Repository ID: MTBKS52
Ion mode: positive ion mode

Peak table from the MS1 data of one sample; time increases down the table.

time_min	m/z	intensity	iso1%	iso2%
6.83	275.891	6.1e0	-	-
6.85	110.017	3.0e1	-	-
6.87	112.015	3.5e1	-	-
6.89	143.960	1.8e1	-	-
6.89	111.514	8.1e0	-	-
6.90	117.933	8.0e0	-	-
6.90	101.067	5.1e0	-	-
6.90	193.924	4.1e0	-	-
6.91	270.886	4.1e0	-	-
6.93	102.093	8.0e0	-	-
6.93	128.956	8.0e1	-	-
6.93	111.978	2.4e1	-	-
6.94	113.965	8.5e1	-	-
6.94	112.012	5.5e1	-	-
6.96	113.962	6.8e1	-	-
6.97	100.014	8.1e0	-	-
6.98	102.508	5.1e0	-	-
7.01	337.300	7.1e0	-	-
7.02	114.076	8.2e0	-	-
7.02	329.099	3.0e0	-	-
7.03	186.957	6.7e1	-	-
7.04	111.982	2.7e1	-	-
7.04	110.021	2.9e1	-	-
7.04	115.962	2.5e1	-	-
7.04	100.507	1.7e1	-	-
7.05	149.032	1.0e1	-	-
7.07	145.927	1.5e1	-	-
7.09	114.971	2.1e1	-	-
7.09	141.964	7.6e1	-	-
7.09	169.980	2.9e1	-	-
7.09	149.960	1.0e1	-	-
7.10	112.018	4.4e1	-	-
7.10	549.128	1.6e1	-	-
7.11	112.961	2.1e1	-	-
7.11	154.994	2.0e1	-	-
7.13	159.121	2.5e1	-	-
7.14	149.137	5.4e1	-	-
7.14	177.130	2.7e1	-	-
7.14	389.134	4.7e0	-	-
7.15	383.152	8.6e1	-	-
7.15	385.154	6.0e1	-	-
7.15	163.051	6.1e0	-	-
7.15	107.086	8.3e0	-	-
7.15	114.965	6.1e0	-	-
7.15	278.076	6.1e0	-	-
7.16	112.021	3.9e1	-	-
7.18	143.966	1.5e1	-	-
7.21	111.518	1.0e1	-	-
7.21	142.972	1.0e1	-	-
7.22	186.963	6.9e1	-	-
7.22	126.969	8.2e0	-	-
7.22	147.974	6.1e0	-	-
7.23	128.954	7.7e1	-	-
7.23	100.507	2.3e1	-	-
7.25	139.989	2.3e1	-	-
7.26	130.968	8.2e1	-	-
7.26	141.963	7.9e1	-	-
7.27	528.171	3.5e1	-	-
7.28	128.952	7.2e1	-	-
7.28	111.986	2.9e1	-	-
7.28	111.523	1.6e1	-	-
7.29	241.879	1.8e1	-	-
7.30	130.971	7.7e1	-	-
7.31	113.967	8.9e1	-	-
7.31	112.014	4.9e1	-	-
7.31	117.968	1.2e1	-	-
7.33	112.958	2.0e1	-	-
7.33	130.022	5.1e0	-	-
7.34	115.968	2.9e1	-	-
7.34	102.023	5.1e0	-	-
7.34	160.966	3.6e0	-	-
7.35	110.020	3.0e1	-	-
7.35	171.153	6.1e0	-	-
7.35	148.968	3.0e0	-	-
7.36	171.988	1.6e1	-	-
7.36	124.953	6.1e0	-	-
7.36	100.014	5.2e0	-	-
7.36	155.998	5.1e0	-	-
7.37	113.019	1.4e1	-	-
7.38	113.965	8.7e1	-	-
7.40	109.016	4.1e0	-	-
7.41	142.961	9.0e0	-	-
7.42	169.983	2.1e1	-	-
7.42	144.988	5.1e0	-	-
7.42	100.020	5.5e0	-	-
7.43	141.964	8.3e1	-	-
7.43	127.968	6.9e0	-	-
7.44	153.008	7.1e0	-	-
7.45	128.955	8.2e1	-	-
7.45	174.964	5.1e0	-	-
7.46	114.076	1.1e1	-	-
7.48	154.993	2.7e1	-	-
7.48	185.987	7.1e0	-	-
7.48	323.084	2.2e1	-	-
7.48	126.951	7.3e0	-	-
7.49	143.962	1.7e1	-	-
7.50	186.967	5.5e1	-	-
7.51	112.017	4.4e1	-	-
7.52	115.968	2.3e1	-	-
7.53	112.959	1.3e1	-	-
7.53	111.519	1.7e1	-	-
7.55	126.967	7.1e0	-	-
7.56	389.167	2.6e1	-	-
7.56	171.104	1.1e1	-	-
7.56	109.105	8.1e0	-	-
7.57	149.134	6.6e1	-	-
7.57	683.471	3.0e1	-	-
7.58	177.134	3.7e1	-	-
7.59	186.960	6.0e1	-	-
7.59	362.291	5.3e1	-	-
7.59	427.190	1.0e1	-	-
7.59	102.090	8.1e0	-	-
7.59	308.086	2.9e1	-	-
7.59	147.122	1.1e1	-	-
7.60	143.956	2.1e1	-	-
7.60	199.990	6.1e0	-	-
7.61	139.986	2.2e1	-	-
7.62	124.956	6.1e0	-	-
7.63	149.138	4.5e1	-	-
7.63	110.019	3.1e1	-	-
7.63	386.172	1.3e1	-	-
7.64	100.506	2.0e1	-	-
7.64	163.988	3.0e0	-	-
7.64	111.983	2.8e1	-	-
7.65	111.082	5.1e0	-	-
7.66	180.152	4.6e1	-	-
7.66	133.104	3.2e1	-	-
7.66	121.101	2.0e1	-	-
7.67	273.084	2.9e1	-	-
7.67	100.007	7.1e0	-	-
7.67	131.963	6.1e0	-	-
7.68	718.368	1.3e1	-	-
7.68	107.088	1.2e1	-	-
7.69	119.086	3.0e1	-	-
7.70	268.083	3.2e1	-	-
7.73	101.071	1.0e1	-	-
7.73	187.966	5.1e0	-	-
7.73	367.994	4.1e0	-	-
7.75	156.963	1.6e1	-	-
7.75	223.994	5.1e0	-	-
7.75	314.261	5.1e0	-	-
7.75	143.968	2.1e1	-	-
7.78	112.519	1.0e1	-	-
7.80	115.966	3.0e1	-	-
7.80	1461.328	5.1e0	-	-
7.81	184.984	1.5e1	-	-
7.81	303.880	1.4e1	-	-
7.81	101.504	5.1e0	-	-
7.83	114.966	1.4e1	-	-
7.84	141.965	7.2e1	-	-
7.84	156.981	2.0e1	-	-
7.84	100.013	8.1e0	-	-
7.85	186.961	6.9e1	-	-
7.85	143.966	2.3e1	-	-
7.86	117.955	1.0e1	-	-
7.86	176.980	1.0e1	-	-
7.86	119.043	3.0e0	-	-
7.88	143.960	1.7e1	-	-
7.88	160.959	3.0e0	-	-
7.89	114.076	1.1e1	-	-
7.91	602.329	2.0e1	-	-
7.91	137.975	1.2e1	-	-
7.91	100.007	9.1e0	-	-
7.92	602.362	2.5e1	-	-
7.93	567.316	8.5e1	29	-
7.93	640.258	2.0e1	-	-
7.93	258.887	1.3e1	-	-
7.95	100.506	3.2e1	-	-
7.95	171.146	6.1e0	-	-
7.96	111.519	1.6e1	-	-
7.97	186.959	7.1e1	-	-
7.97	139.993	2.2e1	-	-
7.97	110.019	3.9e1	-	-
7.97	257.231	1.8e1	-	-
7.98	109.023	6.1e0	-	-
8.01	114.972	1.3e1	-	-
8.02	1461.758	1.3e1	-	-
8.05	141.962	8.2e1	-	-
8.05	117.960	1.2e1	-	-
8.05	200.998	9.1e0	-	-
8.06	128.954	7.9e1	-	-
8.06	111.982	3.4e1	-	-
8.08	169.980	2.5e1	-	-
8.08	1461.553	9.1e0	-	-
8.08	101.513	3.2e0	-	-
8.09	112.522	8.3e0	-	-
8.10	129.036	5.1e0	-	-
8.10	144.983	5.1e0	-	-
8.11	130.003	4.1e0	-	-
8.13	112.963	1.7e1	-	-
8.14	154.997	2.4e1	-	-
8.15	131.975	1.1e1	-	-
8.15	112.512	8.1e0	-	-
8.16	102.088	9.1e0	-	-
8.16	125.973	6.1e0	-	-
8.17	102.508	4.1e0	-	-
8.18	141.963	8.7e1	-	-
8.18	114.071	8.7e0	-	-
8.19	117.929	7.2e0	-	-
8.19	100.999	3.4e0	-	-
